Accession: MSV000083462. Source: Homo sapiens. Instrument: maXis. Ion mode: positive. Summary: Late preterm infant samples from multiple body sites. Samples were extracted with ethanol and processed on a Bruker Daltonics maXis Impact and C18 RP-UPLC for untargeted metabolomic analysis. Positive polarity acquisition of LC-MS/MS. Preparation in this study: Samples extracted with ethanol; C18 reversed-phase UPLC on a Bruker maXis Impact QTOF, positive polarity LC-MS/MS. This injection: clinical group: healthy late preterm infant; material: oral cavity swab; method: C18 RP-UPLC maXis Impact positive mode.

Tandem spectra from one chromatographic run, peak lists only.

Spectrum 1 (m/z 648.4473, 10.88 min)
++++ [60-100%]: 648.4463
+++ [25-60%]: 337.1064
++ [5-25%]: 338.1095 389.2513 447.2911 505.3346 563.3807
+ [0-5%]: 409.2685 438.2856 467.3105

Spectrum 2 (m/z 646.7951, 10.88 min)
++++ [60-100%]: 337.1057
+++ [25-60%]: 117.0913 447.2952 505.3354 621.4188
++ [5-25%]: 389.2511 409.2672 438.2927 496.8354 563.3754

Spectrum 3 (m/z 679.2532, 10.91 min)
++++ [60-100%]: 365.1367
+++ [25-60%]: 337.1058
++ [5-25%]: 338.1089 366.1412

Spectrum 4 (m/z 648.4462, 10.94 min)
++++ [60-100%]: 648.4466
++ [5-25%]: 337.1064 389.2527 409.2677 447.2956 505.3354 563.3788
+ [0-5%]: 438.2896 496.3306 621.4192

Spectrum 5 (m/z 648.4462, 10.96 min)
++++ [60-100%]: 648.4458
++ [5-25%]: 117.0921 337.1057 389.2517 447.2929 505.3370 563.3810 621.4225
+ [0-5%]: 409.2685 467.3133

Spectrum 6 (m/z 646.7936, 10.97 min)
++++ [60-100%]: 337.1067 447.2946
+++ [25-60%]: 117.0916 389.2493 409.2700 438.2887 467.3102 505.3349 563.3767 621.4227

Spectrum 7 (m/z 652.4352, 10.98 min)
++++ [60-100%]: 337.1068 649.1159
+++ [25-60%]: 338.1090 648.7804 649.4553
++ [5-25%]: 232.1152 249.0630 505.3366 648.4442 649.7825

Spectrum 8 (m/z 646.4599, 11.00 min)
++++ [60-100%]: 117.0925 337.1057 389.2515 409.2701 438.2892 447.2938 467.3102 505.3393 621.4227
+++ [25-60%]: 496.3307

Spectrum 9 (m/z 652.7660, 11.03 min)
++++ [60-100%]: 337.1060
++ [5-25%]: 338.1062 621.4185 649.1159 649.4496 649.7834
+ [0-5%]: 174.0743 249.0629 339.1057 648.7834

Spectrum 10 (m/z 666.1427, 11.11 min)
++++ [60-100%]: 175.1333 233.1726 313.1978 389.2539 409.2799 438.2939 447.2945 467.3077 621.4193
+++ [25-60%]: 505.3392

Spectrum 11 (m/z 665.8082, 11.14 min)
++++ [60-100%]: 117.0920 175.1318 380.7511 389.2537 409.2661 438.2870 447.2938 467.3139 505.3405 621.4215

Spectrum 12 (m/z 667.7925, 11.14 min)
++++ [60-100%]: 667.7934
++ [5-25%]: 186.1237 389.2533 409.2714 438.2908 447.2903 505.3401 563.3751 621.4282
+ [0-5%]: 117.0927

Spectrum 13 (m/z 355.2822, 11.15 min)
++++ [60-100%]: 355.2838
++ [5-25%]: 105.0345
+ [0-5%]: 149.0606 353.2678

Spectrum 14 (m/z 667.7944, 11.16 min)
++++ [60-100%]: 667.7948
++ [5-25%]: 117.0910 380.2455 389.2502 438.2902 447.2954 467.3140 505.3374 621.4219
+ [0-5%]: 409.2692

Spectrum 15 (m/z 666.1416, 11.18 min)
++++ [60-100%]: 389.2513 438.2920 447.2927 505.3370 621.4189
+++ [25-60%]: 117.0926 409.2694 467.3083 496.3300 563.3796

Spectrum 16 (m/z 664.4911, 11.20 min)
++++ [60-100%]: 389.2518 438.2886 447.2954 505.3328
+++ [25-60%]: 117.0918 409.2668 409.7720 467.3098 563.3792 621.4257

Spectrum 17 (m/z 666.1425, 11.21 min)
++++ [60-100%]: 117.0922 175.1334 389.2508 409.2687 438.2879 447.2934 467.3134 505.3345 563.3794 621.4199

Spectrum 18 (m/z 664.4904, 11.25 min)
++++ [60-100%]: 389.2520 409.2665 438.2906 447.2940 467.3124 505.3401 621.4193
+++ [25-60%]: 117.0912 496.3325 563.3785

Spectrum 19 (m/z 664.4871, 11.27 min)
++++ [60-100%]: 389.2513 438.2883 447.2928 467.3121 496.3286 505.3357 563.3763 621.4229
+++ [25-60%]: 380.2477 409.2698

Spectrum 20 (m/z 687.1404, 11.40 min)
++++ [60-100%]: 687.1409
++ [5-25%]: 380.2475 389.2525 438.2877 447.2917 467.3143 505.3374 563.3777 621.4177 679.4623

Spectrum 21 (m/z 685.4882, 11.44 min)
++++ [60-100%]: 175.1339 409.2642 438.2884 447.2929 505.3336
+++ [25-60%]: 389.2539 467.3143 496.3353 621.4199 679.4604

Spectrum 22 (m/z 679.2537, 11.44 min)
++++ [60-100%]: 365.1364
+++ [25-60%]: 337.1062
++ [5-25%]: 175.1338 338.1099 366.1395 389.2545 409.2695 447.2935 467.3070
+ [0-5%]: 380.2482

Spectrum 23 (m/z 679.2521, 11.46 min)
++++ [60-100%]: 365.1367
+++ [25-60%]: 337.1061
++ [5-25%]: 117.0913 338.1061 366.1393 389.2504 409.2638 438.2926 447.2973 505.3322

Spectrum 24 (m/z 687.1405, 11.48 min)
++++ [60-100%]: 687.1406
++ [5-25%]: 117.0915 380.2489 389.2515 438.2861 447.2936 467.3104 505.3354 563.3768 679.4609

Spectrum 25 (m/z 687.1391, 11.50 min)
++++ [60-100%]: 687.1414
++ [5-25%]: 380.2479 389.2508 438.2925 447.2936 467.3099 505.3342 621.4207 679.4655
+ [0-5%]: 409.2701

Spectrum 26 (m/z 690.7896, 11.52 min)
++++ [60-100%]: 687.1400 687.4755
+++ [25-60%]: 687.8115
++ [5-25%]: 686.8077 688.1417 688.4830

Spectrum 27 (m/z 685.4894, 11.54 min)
++++ [60-100%]: 380.2471 389.2517 438.2907 447.2951 467.3118 505.3389 563.3736 621.4233 679.4594
+++ [25-60%]: 117.0914

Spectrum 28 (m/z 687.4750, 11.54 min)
++++ [60-100%]: 687.4747
++ [5-25%]: 380.2469 389.2543 409.2684 447.2951 496.3340 505.3356 525.3522 563.3784 679.4612

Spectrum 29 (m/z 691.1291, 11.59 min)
++++ [60-100%]: 687.4753 687.8097
+++ [25-60%]: 688.1469
++ [5-25%]: 174.0737 686.8066 687.1390 688.4796 688.8110
+ [0-5%]: 447.2909 679.4673

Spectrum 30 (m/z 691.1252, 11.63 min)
++++ [60-100%]: 687.4716 687.8083
+++ [25-60%]: 688.1428
++ [5-25%]: 174.0730 203.0953 687.1384 688.4760
+ [0-5%]: 249.0659 365.1418 688.8112

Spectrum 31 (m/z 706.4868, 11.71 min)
++++ [60-100%]: 365.1370 706.4882
++ [5-25%]: 157.1046 186.1247 366.1379 389.2518 409.2701 467.3110 496.3364 563.3793

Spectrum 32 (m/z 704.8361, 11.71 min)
++++ [60-100%]: 365.1377
++ [5-25%]: 117.0911 366.1374 380.2477 409.2696 438.2864 438.7904 447.2974 496.3253 679.4626

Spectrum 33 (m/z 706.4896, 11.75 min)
++++ [60-100%]: 706.4879
+++ [25-60%]: 365.1357
++ [5-25%]: 366.1397 409.2686 447.2957 496.3315 563.3774 679.4586
+ [0-5%]: 380.2529 467.3107

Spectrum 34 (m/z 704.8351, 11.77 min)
++++ [60-100%]: 365.1365
++ [5-25%]: 186.1267 409.2662 438.2887 447.2936 467.3088 505.3340 563.3752 621.4222 679.4658

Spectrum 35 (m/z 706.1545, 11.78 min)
++++ [60-100%]: 706.1533
+++ [25-60%]: 365.1360
++ [5-25%]: 366.1401 389.2495 409.2688 438.2903 447.2959 467.3099 496.3333 679.4591

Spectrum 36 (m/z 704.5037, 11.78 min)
++++ [60-100%]: 365.1374
+++ [25-60%]: 389.2511 438.2900 447.2925 679.4619
++ [5-25%]: 366.1409 380.2485 409.2667 467.3079 621.4161

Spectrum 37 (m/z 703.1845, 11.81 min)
++++ [60-100%]: 365.1365
+++ [25-60%]: 117.0916 380.2449 389.2508 409.2667 447.2940 467.3102 496.3320 563.3768 679.4647

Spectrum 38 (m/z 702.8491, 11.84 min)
++++ [60-100%]: 117.0916 175.1344 365.1354 380.2472 389.2483 409.2668 438.2907 447.2948 467.3087 505.3353

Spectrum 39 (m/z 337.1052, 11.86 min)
++++ [60-100%]: 337.1057
++ [5-25%]: 335.1819
+ [0-5%]: 335.1454

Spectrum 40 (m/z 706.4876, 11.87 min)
++++ [60-100%]: 706.4883
++ [5-25%]: 365.1363 409.2677 438.2910 447.2950 467.3094 496.3330 621.4210 679.4601
+ [0-5%]: 563.3779

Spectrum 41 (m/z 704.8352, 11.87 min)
++++ [60-100%]: 365.1373
+++ [25-60%]: 380.2469 409.2691 438.2914 447.2935 467.3107 525.3511 679.4586
++ [5-25%]: 505.3370 621.4200

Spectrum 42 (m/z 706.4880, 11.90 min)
++++ [60-100%]: 706.4874
++ [5-25%]: 365.1361 438.2873 447.2949 467.3102 496.3296 679.4606
+ [0-5%]: 409.2688 505.3324 621.4200

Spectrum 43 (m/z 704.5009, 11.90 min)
++++ [60-100%]: 365.1371
+++ [25-60%]: 117.0910 389.2498 409.2672 438.2885 447.2921 467.3112 496.3318 621.4195 679.4598

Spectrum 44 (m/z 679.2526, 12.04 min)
++++ [60-100%]: 365.1360
+++ [25-60%]: 337.1048 366.1383
++ [5-25%]: 338.1080
+ [0-5%]: 367.1455

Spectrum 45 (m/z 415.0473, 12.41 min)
++++ [60-100%]: 149.0597
+++ [25-60%]: 105.0342
++ [5-25%]: 150.0632 150.9844 168.9948 195.0108 212.9837 239.0016 265.0149 283.0249
